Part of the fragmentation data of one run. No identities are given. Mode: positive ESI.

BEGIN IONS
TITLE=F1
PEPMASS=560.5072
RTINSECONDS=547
282.2767 100
262.2501 93
542.4916 92
264.2655 85
310.3090 66
124.0855 61
543.4991 36
265.2682 28
263.2530 21
560.5069 20
END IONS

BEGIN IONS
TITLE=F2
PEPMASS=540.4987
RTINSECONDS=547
524.5010 100
522.4906 83
270.2794 70
540.5005 68
282.2785 48
523.4885 36
506.4967 28
525.5093 24
284.2918 19
87.0439 18
END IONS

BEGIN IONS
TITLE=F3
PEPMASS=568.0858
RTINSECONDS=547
310.3098 100
282.2786 93
565.5682 85
566.5693 47
311.3123 29
283.2812 28
327.3364 20
299.3060 18
309.3225 13
175.1304 12
END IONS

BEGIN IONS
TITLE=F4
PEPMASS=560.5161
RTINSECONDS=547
310.3085 100
542.4962 91
264.2671 89
124.0867 63
282.2774 58
262.2538 54
543.4929 28
252.2678 20
250.2479 18
542.4333 15
END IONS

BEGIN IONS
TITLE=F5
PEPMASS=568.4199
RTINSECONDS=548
310.3103 100
282.2793 97
565.5667 81
311.3133 39
566.5707 35
283.2820 30
327.3369 16
299.3036 16
281.2965 14
309.3298 10
END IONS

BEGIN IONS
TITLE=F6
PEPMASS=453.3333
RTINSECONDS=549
453.3311 100
187.0342 87
451.3736 14
451.2203 12
451.4158 12
381.3723 11
218.2010 8
98.9846 7
126.0960 7
118.0948 7
END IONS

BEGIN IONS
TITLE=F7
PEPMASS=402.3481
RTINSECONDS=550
402.3491 100
137.0591 25
177.0898 18
136.0495 8
138.0651 7
163.0737 5
191.1061 2
150.0672 2
400.3719 2
121.0634 2
END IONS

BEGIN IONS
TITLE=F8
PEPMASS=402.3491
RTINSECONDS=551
402.3492 100
137.0595 45
177.0909 30
138.0659 17
136.0517 11
150.0629 6
163.0742 5
178.0916 4
179.1012 2
149.0581 2
END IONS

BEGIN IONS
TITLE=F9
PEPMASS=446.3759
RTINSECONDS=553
428.3637 100
446.3777 62
429.3692 29
204.1136 22
217.1217 22
203.1071 16
189.0913 14
165.0894 12
176.0826 12
143.0869 10
END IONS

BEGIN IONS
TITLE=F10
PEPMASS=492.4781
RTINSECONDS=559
492.4810 100
236.2367 86
98.9838 76
264.2691 65
453.3330 24
267.1728 19
187.0357 16
255.2482 16
489.3511 13
237.2430 12
END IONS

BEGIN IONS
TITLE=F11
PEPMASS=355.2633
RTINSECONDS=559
355.2594 100
145.0978 18
159.1126 17
149.1322 14
173.1351 14
135.1156 12
137.1255 11
132.0887 11
88.0725 10
187.1442 10
END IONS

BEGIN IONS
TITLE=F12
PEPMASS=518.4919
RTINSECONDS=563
518.4976 100
262.2541 75
515.3603 70
236.2386 46
516.3660 42
280.2622 35
264.2690 31
515.4134 20
265.2715 19
129.0729 16
END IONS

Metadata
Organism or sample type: Homo sapiens
Acquired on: maXis impact HD
Method: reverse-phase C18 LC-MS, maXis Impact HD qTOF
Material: stool (fecal swab)
Extract: 90% ethanol-water
Title: American Gut Phase 1 - Metabolomics
